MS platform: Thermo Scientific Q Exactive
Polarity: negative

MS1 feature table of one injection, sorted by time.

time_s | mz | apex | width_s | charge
490 | 123.946 | 8.4e4 | 19 | -
491 | 141.070 | 3.4e5 | 7 | -
491 | 125.945 | 6.5e4 | 38 | -
491 | 83.049 | 5.8e4 | 52 | -
492 | 156.998 | 5.4e4 | 3 | -
492 | 182.922 | 5.0e4 | 10 | -
492 | 242.176 | 7.6e4 | 134 | -
492 | 228.799 | 3.5e4 | 41 | -
493 | 204.971 | 1.3e5 | 46 | -
493 | 245.845 | 7.1e4 | 44 | -
493 | 352.946 | 3.0e4 | 38 | -
493 | 175.036 | 3.2e4 | 7 | -
495 | 173.956 | 2.9e5 | 57 | -
495 | 302.533 | 4.6e4 | 12 | -
496 | 172.961 | 3.2e4 | 52 | -
496 | 607.077 | 3.0e4 | 10 | -
496 | 83.001 | 5.8e4 | 25 | -
496 | 219.562 | 4.9e4 | 4 | -
497 | 136.862 | 6.9e4 | 43 | -
497 | 413.124 | 6.6e4 | 6 | -
497 | 206.058 | 5.9e4 | 6 | -
497 | 83.050 | 3.3e4 | 28 | -
498 | 382.550 | 2.6e5 | 7 | 2
498 | 606.074 | 1.7e5 | 8 | -
498 | 403.555 | 1.4e5 | 6 | 2
498 | 277.129 | 8.7e4 | 168 | -
498 | 304.115 | 5.1e4 | 8 | -
499 | 217.108 | 4.8e4 | 37 | -
499 | 178.815 | 3.9e4 | 41 | -
500 | 226.801 | 9.6e4 | 52 | -
501 | 270.003 | 1.5e5 | 55 | -
501 | 247.843 | 6.3e4 | 50 | -
501 | 224.803 | 2.2e5 | 55 | -
503 | 282.948 | 8.7e4 | 11 | -
503 | 184.919 | 2.9e4 | 37 | -
503 | 154.062 | 3.5e5 | 73 | -
503 | 136.863 | 2.1e5 | 47 | -
503 | 275.114 | 3.3e4 | 123 | -
503 | 322.941 | 3.3e4 | 10 | -
503 | 342.876 | 2.9e4 | 3 | -
504 | 200.945 | 2.4e5 | 8 | -
504 | 134.866 | 2.3e5 | 58 | -
504 | 178.963 | 1.3e5 | 8 | -
504 | 216.909 | 8.7e4 | 4 | -
504 | 118.942 | 6.3e4 | 7 | -
504 | 182.922 | 5.9e4 | 21 | -
504 | 260.873 | 5.6e4 | 5 | -
504 | 83.001 | 5.2e4 | 25 | -
504 | 238.891 | 3.9e4 | 5 | -
504 | 276.931 | 3.8e4 | 10 | -
504 | 156.912 | 3.6e4 | 24 | -
504 | 149.945 | 3.5e5 | 61 | -
504 | 98.956 | 2.8e5 | 7 | -
504 | 180.923 | 1.8e5 | 31 | -
504 | 98.964 | 5.3e4 | 6 | -
504 | 97.959 | 4.8e4 | 6 | -
504 | 194.928 | 3.8e4 | 6 | -
505 | 141.071 | 3.3e5 | 4 | -
505 | 123.947 | 7.3e4 | 19 | -
505 | 159.887 | 3.2e4 | 19 | -
506 | 103.957 | 2.2e5 | 55 | -
506 | 138.860 | 4.1e4 | 37 | -
506 | 125.946 | 5.5e4 | 24 | -
506 | 120.987 | 3.0e4 | 19 | -
507 | 140.964 | 3.4e5 | 5 | -
507 | 141.071 | 3.2e5 | 4 | -
507 | 110.985 | 2.2e5 | 8 | -
507 | 78.959 | 1.9e5 | 18 | -
507 | 105.955 | 1.2e5 | 49 | -
507 | 125.855 | 5.7e4 | 27 | -
507 | 123.858 | 7.4e4 | 22 | -
507 | 189.052 | 4.1e4 | 7 | -
509 | 179.919 | 3.9e4 | 23 | -
509 | 140.963 | 3.1e5 | 5 | -
510 | 141.071 | 3.3e5 | 10 | -
511 | 141.070 | 1.4e5 | 7 | -
512 | 135.021 | 3.2e4 | 17 | -
512 | 613.140 | 3.0e4 | 8 | -
513 | 151.026 | 6.1e4 | 49 | -
515 | 383.548 | 4.4e4 | 6 | -
515 | 83.050 | 3.6e4 | 15 | -
515 | 428.059 | 3.6e4 | 9 | -
516 | 219.562 | 7.4e4 | 5 | -
516 | 766.108 | 5.8e4 | 5 | -
516 | 271.998 | 5.6e4 | 52 | -
516 | 393.541 | 5.2e4 | 6 | -
516 | 440.132 | 3.1e4 | 5 | -
517 | 302.533 | 1.1e5 | 7 | 2
517 | 628.056 | 6.3e4 | 6 | -
517 | 283.029 | 3.4e4 | 65 | -
517 | 121.072 | 3.2e4 | 126 | -
518 | 171.006 | 2.1e5 | 9 | 1
518 | 179.038 | 1.9e5 | 57 | -
518 | 314.946 | 6.1e4 | 52 | -
519 | 140.963 | 3.1e5 | 5 | -
520 | 92.025 | 5.7e4 | 62 | -
521 | 175.025 | 5.8e4 | 11 | -
523 | 219.007 | 3.0e4 | 54 | -
523 | 217.072 | 6.4e4 | 12 | -
524 | 141.070 | 3.0e5 | 3 | -
524 | 540.053 | 1.5e5 | 9 | 1
524 | 684.084 | 3.8e4 | 7 | -
524 | 744.105 | 4.9e4 | 9 | -
525 | 218.006 | 1.5e5 | 54 | -
525 | 203.056 | 7.5e4 | 46 | -
526 | 140.963 | 2.9e5 | 2 | -
526 | 220.996 | 5.4e4 | 53 | -
526 | 83.050 | 3.1e4 | 7 | -
527 | 141.071 | 2.9e5 | 9 | -
528 | 118.927 | 4.8e4 | 22 | -
529 | 187.905 | 3.7e4 | 24 | -
529 | 144.916 | 5.1e4 | 21 | -
530 | 140.964 | 3.0e5 | 4 | -
530 | 337.001 | 3.7e4 | 14 | -
531 | 323.029 | 1.1e5 | 9 | -
531 | 299.006 | 9.1e4 | 52 | -
531 | 83.001 | 4.5e4 | 10 | -
531 | 161.936 | 4.1e4 | 15 | -
531 | 142.925 | 3.4e4 | 20 | -
531 | 97.931 | 3.3e4 | 21 | -
531 | 159.939 | 1.8e5 | 17 | -
531 | 148.906 | 1.1e5 | 6 | -
531 | 221.060 | 4.2e4 | 15 | -
532 | 140.963 | 2.5e5 | 6 | -
532 | 613.140 | 7.0e4 | 7 | 1
532 | 83.049 | 4.5e4 | 36 | -
533 | 141.071 | 2.9e5 | 3 | 1
534 | 256.996 | 4.0e4 | 53 | -
534 | 217.108 | 3.8e4 | 37 | -
535 | 129.019 | 2.2e5 | 42 | 1
535 | 100.926 | 6.8e4 | 22 | -
535 | 121.072 | 3.0e4 | 57 | -
536 | 174.992 | 2.8e5 | 56 | -
536 | 148.906 | 9.0e4 | 28 | -
537 | 565.048 | 2.5e5 | 7 | 1
537 | 571.068 | 2.3e5 | 7 | 1
537 | 568.058 | 9.8e4 | 7 | 1
537 | 587.029 | 4.1e4 | 6 | -
537 | 593.049 | 3.2e4 | 9 | -
539 | 132.982 | 4.6e4 | 47 | -
540 | 165.019 | 2.1e5 | 14 | 1
540 | 140.963 | 2.0e5 | 5 | -
542 | 205.072 | 1.4e5 | 9 | -
542 | 173.045 | 1.2e5 | 178 | -
542 | 145.014 | 3.0e4 | 30 | -
543 | 161.045 | 2.3e5 | 14 | 1
544 | 189.040 | 7.7e4 | 28 | -
545 | 131.035 | 2.1e5 | 12 | -
545 | 98.972 | 2.1e5 | 12 | -
545 | 96.976 | 2.0e5 | 21 | -
545 | 140.963 | 1.9e5 | 15 | -
545 | 156.997 | 5.8e4 | 16 | -
546 | 198.954 | 6.7e4 | 40 | -
546 | 304.061 | 5.6e4 | 6 | -
546 | 297.107 | 3.9e4 | 8 | -
546 | 115.004 | 1.4e5 | 14 | -
547 | 191.056 | 8.4e4 | 23 | -
547 | 95.980 | 4.6e4 | 73 | -
547 | 159.894 | 4.2e4 | 17 | -
547 | 160.893 | 3.8e4 | 20 | -
547 | 158.893 | 3.1e4 | 15 | -
548 | 162.893 | 5.4e4 | 18 | -
548 | 280.957 | 4.4e4 | 35 | -
548 | 237.871 | 3.8e4 | 17 | -
548 | 234.872 | 3.7e4 | 19 | -
549 | 177.040 | 6.5e4 | 24 | -
549 | 175.025 | 1.1e5 | 15 | -
549 | 123.027 | 4.1e4 | 32 | -
549 | 156.895 | 3.2e4 | 21 | -
550 | 240.871 | 5.8e4 | 17 | -
550 | 410.563 | 3.0e4 | 6 | -
551 | 83.001 | 4.5e4 | 32 | -
551 | 238.870 | 3.8e4 | 16 | -
551 | 232.979 | 3.0e4 | 85 | -
551 | 235.046 | 3.6e4 | 6 | -
552 | 166.975 | 3.1e5 | 7 | 1
552 | 179.038 | 1.8e5 | 51 | -
553 | 169.985 | 3.5e5 | 6 | -
553 | 161.914 | 7.6e4 | 14 | -
553 | 132.900 | 3.2e4 | 12 | -
553 | 117.929 | 3.3e5 | 14 | -
553 | 195.906 | 2.3e5 | 13 | 1
553 | 114.934 | 1.4e5 | 15 | -
553 | 236.953 | 1.2e5 | 12 | -
553 | 448.004 | 9.9e4 | 10 | -
553 | 216.854 | 5.8e4 | 13 | -
553 | 193.026 | 5.0e4 | 3 | -
553 | 168.043 | 3.8e4 | 12 | -
554 | 159.939 | 2.9e5 | 12 | -
554 | 161.936 | 7.1e4 | 12 | -
554 | 136.892 | 1.7e5 | 14 | -
554 | 192.911 | 7.7e4 | 13 | -
554 | 156.945 | 6.2e4 | 11 | -
554 | 174.934 | 5.6e4 | 14 | -
554 | 142.925 | 5.2e4 | 14 | -
555 | 115.921 | 1.2e5 | 14 | -
555 | 135.895 | 5.9e4 | 13 | -
556 | 118.927 | 8.5e4 | 15 | -
556 | 116.969 | 3.7e4 | 11 | -
556 | 96.977 | 3.6e4 | 104 | -
556 | 196.902 | 3.0e4 | 11 | -
557 | 505.979 | 1.6e5 | 6 | 1
557 | 252.988 | 5.4e4 | 6 | 2
557 | 132.924 | 3.6e4 | 14 | -
557 | 527.960 | 3.2e4 | 4 | -
558 | 141.071 | 2.0e5 | 12 | -
558 | 164.021 | 4.2e4 | 11 | -
558 | 83.001 | 3.3e4 | 7 | -
559 | 140.964 | 1.9e5 | 14 | -
559 | 194.030 | 1.3e5 | 4 | -
559 | 76.970 | 5.7e4 | 113 | -
559 | 83.050 | 2.9e4 | 14 | -
560 | 260.976 | 6.6e4 | 5 | -
560 | 171.911 | 6.0e4 | 15 | -
560 | 282.958 | 4.7e4 | 3 | -
561 | 338.066 | 8.9e4 | 4 | -
561 | 298.931 | 5.3e4 | 5 | -
561 | 196.036 | 4.1e4 | 6 | -
561 | 322.044 | 3.0e4 | 9 | -
561 | 205.035 | 1.0e5 | 6 | -
561 | 293.997 | 9.3e4 | 3 | -
561 | 161.009 | 4.9e4 | 10 | -
562 | 196.976 | 3.1e5 | 11 | -
562 | 173.009 | 8.3e4 | 9 | -
562 | 336.887 | 7.6e4 | 9 | -
562 | 217.016 | 6.1e4 | 4 | -
562 | 337.040 | 5.4e4 | 4 | -
562 | 114.020 | 5.2e4 | 12 | -
562 | 252.924 | 3.2e4 | 2 | -
562 | 410.563 | 1.2e5 | 5 | 2
562 | 274.872 | 8.7e4 | 3 | -
562 | 152.986 | 6.8e4 | 9 | -
563 | 156.999 | 8.3e4 | 52 | -
563 | 210.992 | 6.8e4 | 8 | -
563 | 186.992 | 5.6e4 | 7 | -
564 | 269.910 | 1.2e5 | 5 | -
564 | 141.070 | 1.5e5 | 13 | -
564 | 287.921 | 1.3e5 | 5 | -
564 | 284.911 | 1.1e5 | 5 | -
564 | 266.900 | 1.0e5 | 5 | -
564 | 285.963 | 8.0e4 | 9 | -
564 | 174.988 | 7.8e4 | 13 | -
564 | 196.885 | 7.3e4 | 6 | -
564 | 282.953 | 6.2e4 | 8 | -
564 | 296.820 | 5.7e4 | 6 | -
564 | 264.942 | 5.4e4 | 4 | -
564 | 163.025 | 3.6e4 | 11 | -
565 | 176.926 | 1.5e5 | 7 | -
565 | 267.952 | 6.0e4 | 5 | -
565 | 523.998 | 5.6e4 | 6 | -
565 | 532.840 | 5.4e4 | 11 | -
565 | 179.884 | 5.2e4 | 19 | -
565 | 458.853 | 4.7e4 | 35 | -
565 | 196.806 | 4.4e4 | 6 | -
565 | 496.108 | 3.3e4 | 8 | -
565 | 267.962 | 3.0e4 | 8 | -
566 | 198.893 | 1.2e5 | 17 | -
566 | 265.042 | 9.2e4 | 8 | -
566 | 295.986 | 5.4e4 | 15 | -
566 | 175.946 | 5.2e4 | 31 | -
566 | 96.955 | 4.7e4 | 9 | -
566 | 185.989 | 4.6e4 | 9 | -
566 | 97.031 | 3.1e4 | 19 | -
567 | 285.972 | 1.2e5 | 9 | -
567 | 282.962 | 9.0e4 | 10 | -
567 | 186.965 | 6.8e4 | 12 | -
567 | 219.012 | 3.5e4 | 15 | -
567 | 176.890 | 3.2e4 | 12 | -
567 | 188.905 | 3.1e4 | 9 | -
567 | 488.877 | 1.6e5 | 11 | -
567 | 194.860 | 1.2e5 | 10 | -
567 | 608.835 | 6.7e4 | 16 | -
567 | 198.983 | 4.5e4 | 19 | -
567 | 383.949 | 3.0e4 | 5 | -
567 | 330.879 | 3.0e4 | 12 | -
568 | 140.963 | 1.7e5 | 8 | -
568 | 254.959 | 9.8e4 | 34 | -
568 | 512.822 | 9.7e4 | 12 | -
568 | 294.927 | 6.9e4 | 12 | -
568 | 610.799 | 6.0e4 | 11 | -
568 | 362.051 | 4.7e4 | 7 | -
568 | 500.971 | 4.2e4 | 5 | -
568 | 432.856 | 3.6e4 | 16 | -
568 | 630.817 | 3.5e4 | 9 | -
568 | 118.999 | 3.3e4 | 9 | -
568 | 330.870 | 3.0e4 | 11 | -
568 | 296.982 | 1.9e5 | 17 | -
568 | 194.030 | 1.7e5 | 3 | -
568 | 202.932 | 6.9e4 | 13 | -
568 | 414.846 | 6.9e4 | 10 | -
568 | 116.983 | 5.0e4 | 18 | -
568 | 644.907 | 4.8e4 | 8 | -
568 | 232.902 | 4.0e4 | 21 | -
569 | 198.918 | 2.8e5 | 22 | -
569 | 510.859 | 1.0e5 | 20 | -
569 | 586.854 | 6.0e4 | 10 | -
569 | 196.933 | 4.1e4 | 5 | -
569 | 196.983 | 4.0e4 | 18 | -
569 | 412.882 | 3.1e5 | 22 | -
569 | 334.880 | 1.7e5 | 25 | -
569 | 140.977 | 1.5e5 | 19 | -
569 | 425.081 | 9.1e4 | 10 | -
569 | 398.886 | 8.6e4 | 13 | -
569 | 496.863 | 6.3e4 | 7 | -
569 | 403.998 | 5.6e4 | 7 | -
569 | 139.980 | 4.7e4 | 19 | -
569 | 262.032 | 3.4e4 | 8 | -
569 | 278.949 | 3.2e4 | 6 | -
569 | 213.186 | 3.1e4 | 36 | -
569 | 294.871 | 3.1e4 | 8 | -
570 | 156.998 | 9.2e4 | 9 | -
570 | 387.551 | 4.3e4 | 5 | -
570 | 300.909 | 3.5e4 | 6 | -
570 | 339.200 | 3.3e4 | 7 | -
570 | 136.863 | 2.9e4 | 3 | -
571 | 138.980 | 3.7e4 | 13 | -
571 | 80.963 | 3.1e5 | 11 | -
571 | 423.161 | 3.3e4 | 18 | -
572 | 184.001 | 5.1e4 | 13 | -
573 | 106.041 | 1.6e5 | 2 | -
573 | 289.115 | 5.0e4 | 8 | -
573 | 97.959 | 4.2e4 | 15 | -
573 | 131.091 | 3.2e4 | 20 | -
574 | 98.956 | 2.2e5 | 18 | -
574 | 312.172 | 3.7e4 | 74 | -
574 | 292.915 | 7.4e4 | 9 | -
575 | 352.890 | 3.8e4 | 31 | -
575 | 220.943 | 3.3e4 | 15 | -
575 | 141.071 | 1.6e5 | 4 | -
575 | 96.980 | 8.1e4 | 5 | -
575 | 177.012 | 5.1e4 | 11 | -
575 | 409.145 | 5.0e4 | 30 | -
577 | 195.034 | 7.2e4 | 4 | -
577 | 138.971 | 5.8e4 | 67 | -
577 | 105.955 | 4.0e4 | 8 | -
577 | 78.936 | 3.2e5 | 12 | -
577 | 194.927 | 1.0e5 | 19 | -
577 | 745.087 | 6.0e4 | 6 | -
578 | 114.020 | 4.9e4 | 16 | -
578 | 78.936 | 2.8e5 | 5 | -
578 | 78.981 | 2.7e5 | 4 | -
579 | 372.040 | 3.4e5 | 6 | 2
579 | 744.083 | 2.2e5 | 7 | -
579 | 141.070 | 1.6e5 | 4 | -
579 | 180.033 | 4.2e4 | 33 | -
579 | 582.037 | 3.0e5 | 5 | 1
579 | 175.025 | 8.5e4 | 7 | -
579 | 290.515 | 3.8e4 | 12 | -
579 | 326.188 | 3.4e4 | 49 | -
580 | 292.020 | 1.1e5 | 5 | -
580 | 323.028 | 5.4e4 | 5 | -
580 | 601.008 | 4.0e4 | 5 | -
581 | 113.025 | 1.3e5 | 17 | -
581 | 300.001 | 3.2e4 | 6 | -
581 | 434.864 | 5.2e4 | 31 | -
581 | 105.955 | 3.6e4 | 4 | -
581 | 154.966 | 3.3e4 | 30 | -
582 | 141.071 | 1.5e5 | 5 | -
582 | 156.998 | 9.3e4 | 16 | -
582 | 259.022 | 6.7e4 | 8 | -
582 | 262.032 | 4.5e4 | 7 | -
582 | 265.042 | 2.3e5 | 7 | -
584 | 140.963 | 1.7e5 | 4 | -
584 | 236.903 | 1.1e5 | 39 | -
585 | 378.887 | 3.9e4 | 40 | -
587 | 293.486 | 8.3e4 | 10 | -
587 | 723.924 | 3.9e4 | 8 | -
587 | 701.942 | 3.0e4 | 9 | -
587 | 527.970 | 1.6e5 | 10 | 1
587 | 263.475 | 1.5e5 | 10 | -
587 | 505.624 | 3.2e4 | 11 | -
588 | 603.965 | 1.6e5 | 9 | -
588 | 78.936 | 1.6e5 | 5 | -
588 | 625.947 | 7.5e4 | 12 | -
588 | 312.464 | 6.2e4 | 10 | -
588 | 587.979 | 6.0e4 | 10 | 1
588 | 506.349 | 3.0e4 | 5 | -
588 | 370.978 | 6.7e4 | 7 | -
589 | 78.981 | 1.9e5 | 4 | -
589 | 252.491 | 1.8e5 | 11 | -
589 | 141.070 | 1.7e5 | 4 | -
589 | 279.022 | 3.7e4 | 6 | -
590 | 159.939 | 6.4e4 | 23 | -
591 | 402.011 | 8.3e4 | 10 | -
591 | 274.872 | 8.0e4 | 15 | -
591 | 314.880 | 4.4e4 | 21 | -
592 | 83.001 | 4.6e4 | 38 | -
593 | 140.963 | 1.8e5 | 13 | -
593 | 114.020 | 4.8e4 | 11 | -
593 | 165.040 | 3.5e4 | 8 | -
593 | 120.987 | 3.0e4 | 95 | -
594 | 164.021 | 5.2e4 | 31 | -
594 | 95.976 | 4.2e4 | 44 | -
595 | 141.071 | 1.8e5 | 11 | -
596 | 298.931 | 5.0e4 | 129 | -
596 | 280.909 | 4.2e4 | 45 | -
596 | 336.887 | 8.2e4 | 32 | -
596 | 293.997 | 3.6e4 | 33 | -
598 | 236.953 | 3.9e4 | 27 | -
598 | 192.911 | 3.2e4 | 25 | -
